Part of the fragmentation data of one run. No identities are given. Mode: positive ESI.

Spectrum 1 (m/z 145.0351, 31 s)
[(84.960 187) (97.008 101) (102.970 41) (121.966 88) (122.019 999)]

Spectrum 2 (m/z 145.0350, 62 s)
[(84.960 169) (97.008 102) (102.970 47) (121.966 91) (122.019 999) (126.955 45)]

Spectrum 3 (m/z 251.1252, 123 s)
[(79.964 69) (84.960 118) (176.938 72) (180.180 64) (198.847 70) (218.966 68) (232.928 108) (251.126 999)]

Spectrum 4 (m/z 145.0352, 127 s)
[(84.960 123) (97.007 81) (102.970 32) (121.966 116) (122.019 999)]

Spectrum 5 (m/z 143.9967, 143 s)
[(84.960 999) (97.008 206) (102.948 43) (102.970 204) (120.024 472) (120.981 135) (121.966 114) (122.019 739)]

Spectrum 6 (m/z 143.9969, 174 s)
[(62.930 41) (78.997 55) (84.960 999) (97.008 214) (102.970 227) (120.024 568) (120.981 80) (121.966 185) (122.019 854)]

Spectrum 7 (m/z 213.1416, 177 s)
[(88.076 62) (90.903 93) (131.930 250) (131.974 52) (141.115 59) (145.043 246) (149.940 999) (172.954 46) (173.001 98) (195.131 85) (213.142 436)]

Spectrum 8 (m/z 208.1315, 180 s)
[(84.960 999) (102.970 234) (120.981 65) (125.986 165) (143.997 503) (149.060 152) (206.226 31) (208.132 261)]

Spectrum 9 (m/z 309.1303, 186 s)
[(64.917 52) (185.163 53) (260.004 56) (261.142 52) (309.131 999)]

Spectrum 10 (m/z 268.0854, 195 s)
[(53.076 48) (227.060 581) (245.070 999) (257.800 60) (263.080 418)]

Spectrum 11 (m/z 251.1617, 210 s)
[(91.027 31) (114.992 30) (229.074 45) (251.161 999)]

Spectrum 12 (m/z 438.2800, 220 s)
[(149.905 38) (252.828 40) (274.216 311) (298.364 40) (438.285 999)]

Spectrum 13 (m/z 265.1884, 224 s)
[(130.854 55) (201.123 59) (243.089 82) (258.768 56) (265.189 999)]

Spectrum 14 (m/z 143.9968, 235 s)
[(60.958 58) (62.929 72) (79.018 75) (84.960 875) (88.023 95) (97.008 203) (102.970 227) (120.024 476) (120.965 43) (120.981 96) (121.966 362) (122.019 999)]

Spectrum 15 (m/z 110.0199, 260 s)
[(67.054 33) (72.937 43) (77.999 47) (87.004 999) (96.009 133)]

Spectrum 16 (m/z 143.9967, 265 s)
[(60.958 70) (62.929 65) (79.018 146) (84.960 607) (88.023 121) (97.008 170) (102.970 138) (103.955 48) (120.023 323) (120.981 75) (121.966 356) (122.019 999)]

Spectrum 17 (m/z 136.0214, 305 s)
[(70.942 24) (79.054 19) (91.054 16) (93.070 19) (107.049 23) (107.085 23) (111.968 19) (121.089 21) (136.021 999)]

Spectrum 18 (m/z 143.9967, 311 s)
[(60.958 58) (62.929 145) (79.018 113) (84.960 488) (88.023 68) (97.008 101) (102.970 117) (103.955 78) (120.023 245) (120.965 98) (120.981 49) (121.966 999) (122.019 763)]

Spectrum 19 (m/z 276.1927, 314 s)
[(126.971 51) (186.137 55) (276.193 999)]

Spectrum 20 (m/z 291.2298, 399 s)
[(66.043 57) (79.055 64) (81.070 85) (93.070 110) (107.086 96) (114.137 56) (120.909 59) (121.101 139) (182.002 63) (217.071 58) (265.714 70) (291.230 999)]

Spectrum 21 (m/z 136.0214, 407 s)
[(54.947 18) (70.942 59) (79.054 22) (91.054 30) (95.086 20) (101.065 17) (107.086 61) (111.968 32) (121.088 37) (136.022 999)]

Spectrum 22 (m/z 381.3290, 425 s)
[(122.031 59) (129.048 230) (145.042 117) (170.954 56) (232.241 59) (260.709 65) (332.749 60) (381.330 999)]

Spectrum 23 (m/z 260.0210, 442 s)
[(53.010 51) (60.055 49) (98.028 57) (129.018 999) (132.959 110) (144.958 152) (174.890 62) (220.857 71) (237.006 677)]

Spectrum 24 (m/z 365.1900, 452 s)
[(180.194 32) (229.054 43) (279.105 82) (281.119 250) (283.136 49) (299.129 182) (301.145 854) (302.149 55) (319.156 999) (320.160 67)]

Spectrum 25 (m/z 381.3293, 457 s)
[(118.101 48) (129.048 146) (145.043 172) (200.001 47) (363.319 67) (381.331 999)]

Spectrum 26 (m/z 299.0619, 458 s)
[(82.945 54) (127.974 69) (154.000 63) (249.741 59) (253.881 77) (256.264 206) (257.267 999) (258.271 105) (273.171 75) (299.061 267)]

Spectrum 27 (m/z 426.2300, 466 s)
[(55.935 68) (72.938 82) (88.087 55) (90.947 56) (92.976 47) (146.974 425) (209.902 57) (286.132 51) (309.150 69) (311.169 93) (327.161 55) (329.177 999) (330.180 74) (347.189 399) (372.184 64)]

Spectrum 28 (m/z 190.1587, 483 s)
[(149.023 524) (167.951 79) (190.159 999)]

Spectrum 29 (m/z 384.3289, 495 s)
[(80.948 113) (92.053 128) (193.011 57) (281.322 65) (289.924 60) (384.329 999)]

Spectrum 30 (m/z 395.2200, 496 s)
[(80.948 91) (82.041 74) (116.972 177) (116.984 271) (131.000 168) (145.016 180) (158.995 368) (170.995 98) (173.010 594) (174.990 875) (177.005 532) (181.052 129) (185.011 131) (187.025 157) (189.005 645) (191.021 113) (199.027 132) (203.021 106) (209.084 90) (287.880 73) (310.150 78) (313.169 188) (320.169 76) (330.177 125) (331.178 999) (338.671 76) (349.188 566) (367.200 127) (368.202 100)]

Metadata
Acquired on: Q Exactive
Method: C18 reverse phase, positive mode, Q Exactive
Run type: blank
Dataset: ONR Primary - Rat - plasma
Keywords: GNPS, ONR, sleep, metabolomics
MassIVE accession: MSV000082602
